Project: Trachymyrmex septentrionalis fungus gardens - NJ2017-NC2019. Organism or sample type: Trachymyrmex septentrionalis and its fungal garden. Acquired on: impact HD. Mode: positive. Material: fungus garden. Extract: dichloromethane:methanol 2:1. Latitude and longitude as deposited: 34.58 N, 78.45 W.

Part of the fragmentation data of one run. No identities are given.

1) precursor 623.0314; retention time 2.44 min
623.031 100
540.004 86
477.985 37
558.015 30
475.989 20
393.962 20
455.982 19
413.969 14
415.965 12
331.943 10
541.006 9
351.952 7
289.930 6
457.978 6
478.983 5
373.957 5
329.948 4
269.922 4
353.946 4
311.935 4
290.914 4

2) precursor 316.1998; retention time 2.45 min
102.059 100
123.086 53
316.198 26
81.033 15
115.008 15
128.078 11
159.089 9
103.062 9
124.090 8
86.060 5

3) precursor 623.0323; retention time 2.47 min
623.032 100
540.003 88
477.985 32
558.016 29
475.989 22
393.963 21
455.981 18
413.970 13
415.966 13
331.943 12
541.006 10
351.951 9
289.929 6
457.979 6
353.946 4
287.934 4
373.955 4
290.915 4
333.937 4
395.960 4
559.020 4
269.922 4
291.926 4

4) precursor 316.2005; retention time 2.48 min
102.058 100
123.088 40
316.198 28
128.078 19
115.007 14
103.063 12
81.033 12
72.042 8
184.147 7
271.072 6
79.015 6
159.089 6
85.048 6
137.035 5

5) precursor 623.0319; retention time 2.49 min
623.031 100
540.004 91
477.985 36
558.015 30
393.961 21
475.989 20
455.982 19
415.966 14
413.970 13
541.007 11
331.943 10
351.950 8
457.978 6
289.929 6
373.955 4
329.946 4
478.979 4
353.945 4
269.922 4
395.957 4
290.914 4

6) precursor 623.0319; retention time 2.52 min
623.031 100
540.004 83
477.985 35
558.015 28
393.963 18
475.989 18
455.983 17
413.970 13
415.966 12
331.943 10
541.006 9
351.949 8
457.978 6
289.929 5
353.946 4
269.923 4
478.978 4

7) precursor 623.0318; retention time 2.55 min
623.032 100
540.004 89
477.985 34
558.014 27
475.988 21
393.963 19
455.982 17
413.970 14
415.967 12
331.942 11
541.005 10
351.949 8
289.930 8
457.979 6
353.946 5
290.913 4
329.947 4
311.935 4
395.959 4
373.957 4
478.981 4
333.938 4
269.922 4
291.926 4

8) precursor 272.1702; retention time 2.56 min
184.014 100
140.019 63
168.989 28
123.085 19
199.038 14
121.073 14
146.092 12
81.034 12
155.048 11
141.023 10
121.035 9
95.016 9
272.171 9
210.132 9
197.024 8
211.044 8
109.031 7
123.051 7
167.008 6
95.052 6
151.050 6
115.009 6
120.992 6
173.960 5
172.064 5
175.008 5

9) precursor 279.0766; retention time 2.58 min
124.057 100
108.012 57
204.023 54
155.986 43
92.015 27
186.011 25
213.093 21
279.075 12
122.042 9
95.026 7
125.060 6
110.029 5
125.042 4
205.026 4
109.015 3
214.098 3
107.028 3
64.999 3
156.988 2
187.014 2
123.046 2
196.066 2
93.018 2
80.012 2
157.981 2
96.035 2
206.022 1
188.006 1
82.028 1
148.049 1

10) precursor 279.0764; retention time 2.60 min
124.057 100
108.012 66
204.023 52
155.985 42
92.015 30
186.011 26
213.094 21
279.077 11
122.041 9
125.060 6
95.027 5
110.028 5
109.016 4
156.988 4
205.025 3
125.042 3
214.097 3
187.014 2
123.048 2
64.999 2
93.020 2
107.028 2
80.012 2
206.018 2
157.984 2
196.066 2
96.010 1
188.010 1
105.012 1

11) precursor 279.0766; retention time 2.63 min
124.057 100
108.012 63
204.023 55
155.985 45
92.015 26
186.010 26
213.094 17
279.077 11
125.060 8
122.041 7
95.026 5
93.020 4
123.049 4
110.028 3
109.015 3
64.998 2
205.024 2
125.043 2
107.027 2
80.013 2
156.988 2
157.981 2
81.007 2
206.020 2
196.066 2
96.035 2
68.011 1
198.069 1
188.004 1
214.096 1
120.026 1
187.010 1
96.010 1

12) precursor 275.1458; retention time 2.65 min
124.057 100
108.012 89
155.985 40
204.024 40
92.014 37
213.092 19
182.096 18
154.097 17
85.002 17
165.069 15
83.050 15
186.013 14
91.019 14
95.050 14
119.055 13
122.040 12
137.068 10
147.053 10
123.049 10
109.069 9
275.146 8
255.153 8
164.084 7
69.033 7
80.014 7
157.071 6
198.066 6
139.045 6
107.053 6
117.034 6
125.036 6
136.086 6
93.036 5
138.033 5
179.039 5
214.124 5
